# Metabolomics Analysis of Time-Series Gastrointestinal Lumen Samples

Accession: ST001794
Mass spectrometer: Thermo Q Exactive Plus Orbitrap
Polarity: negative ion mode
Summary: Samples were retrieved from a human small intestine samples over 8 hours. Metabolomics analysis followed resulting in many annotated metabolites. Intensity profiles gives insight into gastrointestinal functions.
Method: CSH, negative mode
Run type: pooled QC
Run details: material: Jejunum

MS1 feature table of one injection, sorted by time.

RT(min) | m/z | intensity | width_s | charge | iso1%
11.18 | 590.9380 | 1.6e5 | 4 | - | -
11.18 | 212.1341 | 7.2e5 | 4 | - | -
11.18 | 212.9256 | 1.3e5 | 3 | - | -
11.19 | 141.0517 | 4.3e5 | 8 | - | -
11.19 | 413.0021 | 3.8e5 | 50 | - | -
11.19 | 316.9837 | 1.8e5 | 2 | - | -
11.19 | 332.2698 | 1.6e5 | 5 | - | -
11.21 | 141.0467 | 3.7e5 | 6 | - | -
11.22 | 509.0200 | 1.5e5 | 4 | - | -
11.23 | 140.9860 | 3.3e5 | 3 | - | -
11.23 | 212.0994 | 1.5e5 | 3 | - | -
11.23 | 404.8963 | 1.4e5 | 6 | - | -
11.24 | 137.0259 | 2.0e5 | 2 | - | -
11.24 | 320.9702 | 1.6e5 | 2 | - | -
11.25 | 118.0283 | 2.0e5 | 19 | - | -
11.25 | 429.0132 | 1.7e5 | 7 | - | -
11.25 | 225.1096 | 1.7e5 | 4 | - | -
11.26 | 481.3294 | 5.9e5 | 31 | - | -
11.26 | 141.0517 | 4.6e5 | 18 | - | -
11.26 | 705.5513 | 3.2e5 | 6 | - | -
11.26 | 141.0089 | 3.0e5 | 4 | - | -
11.26 | 820.6406 | 2.5e5 | 6 | - | -
11.26 | 777.5910 | 2.2e5 | 8 | - | -
11.26 | 533.4051 | 1.8e5 | 6 | - | -
11.26 | 391.1473 | 1.5e5 | 4 | - | -
11.27 | 316.9840 | 1.8e5 | 4 | - | -
11.27 | 212.0479 | 1.4e5 | 6 | - | -
11.27 | 873.7024 | 1.4e5 | 5 | - | -
11.28 | 418.9663 | 2.6e5 | 7 | - | -
11.28 | 292.8906 | 1.9e5 | 3 | - | -
11.28 | 213.0143 | 1.6e5 | 3 | - | -
11.28 | 227.2007 | 1.3e5 | 5 | - | -
11.28 | 934.7273 | 3.3e5 | 7 | 1 | 51
11.28 | 137.0260 | 2.8e5 | 7 | - | -
11.28 | 483.3267 | 2.1e5 | 4 | - | -
11.28 | 405.3027 | 2.1e5 | 8 | - | -
11.28 | 409.2438 | 2.1e5 | 3 | - | -
11.28 | 1002.8078 | 1.6e5 | 16 | - | -
11.28 | 417.3211 | 1.6e5 | 3 | - | -
11.28 | 578.4147 | 1.4e5 | 7 | - | -
11.29 | 212.0551 | 3.6e5 | 9 | - | -
11.29 | 276.9422 | 3.5e5 | 136 | - | -
11.29 | 262.0202 | 2.6e5 | 13 | - | -
11.29 | 143.9899 | 1.6e5 | 3 | - | -
11.30 | 212.9269 | 2.9e5 | 2 | - | -
11.30 | 211.2259 | 2.9e5 | 2 | - | -
11.30 | 439.2827 | 2.5e5 | 10 | - | -
11.30 | 445.3526 | 1.8e5 | 4 | - | -
11.30 | 672.4147 | 1.5e5 | 4 | - | -
11.30 | 157.0105 | 1.5e5 | 17 | - | -
11.31 | 141.0207 | 2.8e5 | 10 | - | -
11.31 | 1001.8051 | 2.3e5 | 4 | - | -
11.31 | 157.0855 | 2.2e5 | 7 | - | -
11.31 | 210.9307 | 1.7e5 | 4 | - | -
11.31 | 778.5935 | 1.6e5 | 4 | - | -
11.31 | 139.0055 | 4.9e5 | 20 | - | -
11.32 | 445.2201 | 2.1e5 | 3 | - | -
11.32 | 213.1335 | 1.6e5 | 15 | - | -
11.33 | 330.9990 | 4.6e5 | 53 | - | -
11.34 | 304.2122 | 1.6e5 | 6 | - | -
11.35 | 212.0551 | 3.7e5 | 7 | - | -
11.35 | 212.0960 | 2.3e5 | 7 | - | -
11.37 | 347.0103 | 3.0e5 | 4 | - | -
11.38 | 444.9837 | 1.6e5 | 4 | - | -
11.38 | 422.9964 | 1.4e5 | 12 | - | -
11.38 | 212.0468 | 1.3e5 | 7 | - | -
11.38 | 141.0090 | 2.8e5 | 7 | - | -
11.38 | 420.3219 | 2.4e5 | 11 | - | -
11.38 | 359.1527 | 2.0e5 | 5 | - | -
11.38 | 873.7040 | 1.7e5 | 3 | - | -
11.38 | 706.5543 | 1.7e5 | 1 | - | -
11.39 | 365.2664 | 2.1e5 | 7 | - | -
11.39 | 292.0102 | 1.7e5 | 5 | - | -
11.41 | 265.1470 | 1.7e5 | 6 | - | -
11.41 | 370.2431 | 1.6e5 | 4 | - | -
11.41 | 440.9967 | 5.2e5 | 104 | - | -
11.41 | 933.7244 | 4.2e5 | 9 | - | -
11.41 | 577.4133 | 3.4e5 | 9 | - | -
11.41 | 508.3485 | 1.9e5 | 19 | - | -
11.42 | 819.6380 | 4.4e5 | 6 | - | -
11.42 | 255.1529 | 1.7e5 | 5 | - | -
11.42 | 494.9199 | 1.6e5 | 31 | - | -
11.43 | 465.3249 | 2.7e5 | 8 | - | -
11.43 | 135.0344 | 2.3e5 | 15 | - | -
11.43 | 778.5919 | 2.0e5 | 4 | - | -
11.43 | 672.4143 | 2.0e5 | 7 | - | -
11.44 | 619.4602 | 3.3e5 | 6 | - | -
11.44 | 263.0119 | 3.1e5 | 51 | - | -
11.44 | 934.7264 | 3.0e5 | 8 | 1 | 54
11.44 | 450.3139 | 2.2e5 | 8 | - | -
11.44 | 271.9399 | 1.9e5 | 9 | - | -
11.45 | 398.9855 | 2.2e5 | 4 | - | -
11.45 | 1115.8914 | 1.7e5 | 5 | 1 | 54
11.45 | 291.0431 | 3.9e5 | 51 | - | -
11.46 | 396.9707 | 1.6e5 | 7 | - | -
11.47 | 379.2678 | 2.9e5 | 13 | - | -
11.47 | 256.0822 | 2.0e5 | 2 | - | -
11.47 | 578.4146 | 1.9e5 | 2 | - | -
11.47 | 231.9777 | 1.4e5 | 2 | - | -
11.49 | 497.0007 | 2.3e5 | 33 | - | -
11.49 | 212.1028 | 1.2e5 | 6 | - | -
11.50 | 141.0219 | 3.2e5 | 16 | - | -
11.50 | 181.0081 | 2.6e5 | 7 | - | -
11.50 | 341.1267 | 1.4e5 | 2 | - | -
11.51 | 212.0516 | 2.0e5 | 5 | - | -
11.51 | 468.9690 | 1.6e5 | 8 | - | -
11.51 | 248.9961 | 2.1e5 | 5 | - | -
11.51 | 314.9679 | 1.4e5 | 12 | - | -
11.52 | 212.0147 | 9.0e5 | 2 | - | -
11.53 | 208.9336 | 1.7e5 | 2 | - | -
11.54 | 194.9876 | 2.1e5 | 4 | - | -
11.54 | 444.9841 | 1.9e5 | 4 | - | -
11.54 | 874.7051 | 1.2e5 | 18 | - | -
11.55 | 381.0082 | 8.8e5 | 162 | - | -
11.55 | 495.0049 | 1.6e5 | 11 | - | -
11.55 | 537.0153 | 4.4e5 | 38 | - | -
11.55 | 140.9848 | 4.2e5 | 11 | - | -
11.55 | 551.0310 | 3.4e5 | 33 | - | -
11.55 | 141.0089 | 3.1e5 | 5 | - | -
11.55 | 332.9946 | 2.8e5 | 2 | - | -
11.55 | 373.0459 | 2.6e5 | 12 | - | -
11.55 | 211.9282 | 2.6e5 | 9 | - | -
11.56 | 362.9809 | 3.2e5 | 31 | - | -
11.56 | 469.0644 | 1.5e5 | 4 | - | -
11.56 | 619.0188 | 1.5e5 | 6 | - | -
11.57 | 316.9842 | 1.6e5 | 3 | - | -
11.58 | 212.0202 | 1.0e6 | 2 | - | -
11.58 | 374.0131 | 2.2e5 | 6 | - | -
11.58 | 504.9993 | 1.4e5 | 5 | - | -
11.58 | 500.9153 | 1.3e5 | 14 | - | -
11.59 | 522.9512 | 1.8e5 | 3 | - | -
11.60 | 212.9263 | 2.2e5 | 6 | - | -
11.60 | 445.2204 | 1.7e5 | 2 | - | -
11.61 | 116.9709 | 4.9e5 | 46 | - | -
11.61 | 522.9999 | 2.8e5 | 13 | - | -
11.61 | 141.0088 | 2.7e5 | 4 | - | -
11.62 | 140.9862 | 3.3e5 | 4 | - | -
11.62 | 430.9681 | 1.6e5 | 15 | - | -
11.62 | 246.9803 | 1.6e5 | 6 | - | -
11.62 | 579.0040 | 1.3e5 | 13 | - | -
11.62 | 143.0197 | 4.1e5 | 81 | - | -
11.62 | 212.0997 | 2.0e5 | 4 | - | -
11.62 | 564.9867 | 1.5e5 | 5 | - | -
11.62 | 322.9476 | 1.4e5 | 12 | - | -
11.63 | 345.0146 | 6.3e5 | 73 | - | -
11.63 | 427.0174 | 3.8e5 | 42 | - | -
11.63 | 118.9680 | 2.2e5 | 5 | - | -
11.63 | 482.9843 | 1.8e5 | 2 | - | -
11.63 | 414.9975 | 1.7e5 | 8 | - | -
11.63 | 410.9865 | 1.5e5 | 7 | - | -
11.64 | 305.0586 | 7.3e5 | 79 | - | -
11.64 | 176.9824 | 3.0e5 | 12 | - | -
11.64 | 398.9854 | 2.6e5 | 12 | - | -
11.64 | 307.0264 | 1.5e5 | 4 | - | -
11.65 | 213.0201 | 1.6e5 | 30 | - | -
11.65 | 159.9775 | 1.4e5 | 8 | - | -
11.65 | 545.0141 | 1.6e5 | 3 | - | -
11.66 | 455.0125 | 9.0e5 | 85 | - | -
11.66 | 672.4147 | 1.5e5 | 7 | - | -
11.67 | 387.0618 | 3.1e5 | 12 | - | -
11.67 | 141.0088 | 2.8e5 | 5 | - | -
11.67 | 445.3529 | 1.9e5 | 3 | - | -
11.67 | 483.3266 | 1.8e5 | 5 | - | -
11.67 | 364.9777 | 1.4e5 | 6 | - | -
11.68 | 388.0288 | 3.6e5 | 43 | - | -
11.68 | 511.0161 | 2.0e5 | 3 | - | -
11.68 | 266.9624 | 1.6e5 | 5 | - | -
11.68 | 633.0344 | 1.5e5 | 6 | - | -
11.68 | 236.9704 | 5.7e5 | 197 | - | -
11.69 | 306.0257 | 4.7e5 | 70 | - | -
11.69 | 348.9651 | 2.6e5 | 13 | - | -
11.70 | 456.0159 | 1.6e5 | 13 | - | -
11.70 | 508.9839 | 1.4e5 | 17 | - | -
11.71 | 409.2903 | 1.5e5 | 8 | - | -
11.71 | 1001.8053 | 3.5e5 | 4 | - | -
11.71 | 450.3136 | 2.8e5 | 6 | - | -
11.71 | 892.6803 | 1.7e5 | 6 | - | -
11.71 | 240.9688 | 1.5e5 | 13 | - | -
11.72 | 280.9777 | 2.9e5 | 3 | - | -
11.72 | 304.2120 | 1.9e5 | 8 | - | -
11.74 | 331.2665 | 7.8e5 | 33 | - | -
11.74 | 212.0584 | 6.4e5 | 114 | - | -
11.74 | 759.6167 | 1.8e5 | 5 | - | -
11.74 | 941.7823 | 1.7e5 | 4 | - | -
11.74 | 509.0202 | 1.6e5 | 6 | - | -
11.75 | 405.3028 | 3.2e5 | 2 | - | -
11.75 | 352.9770 | 1.9e5 | 4 | - | -
11.75 | 417.3033 | 1.9e5 | 4 | - | -
11.75 | 198.0582 | 2.9e5 | 11 | - | -
11.75 | 391.1417 | 1.8e5 | 4 | - | -
11.75 | 235.9785 | 1.4e5 | 18 | - | -
11.76 | 393.2948 | 8.6e5 | 20 | - | -
11.76 | 359.1525 | 3.1e5 | 9 | - | -
11.76 | 272.0953 | 2.9e5 | 2 | - | -
11.76 | 466.3267 | 1.9e5 | 7 | - | -
11.77 | 209.0034 | 9.3e5 | 126 | - | -
11.77 | 126.0909 | 5.0e5 | 7 | - | -
11.77 | 344.9784 | 4.0e5 | 7 | - | -
11.77 | 363.2565 | 3.5e5 | 4 | - | -
11.77 | 352.2121 | 3.0e5 | 8 | - | -
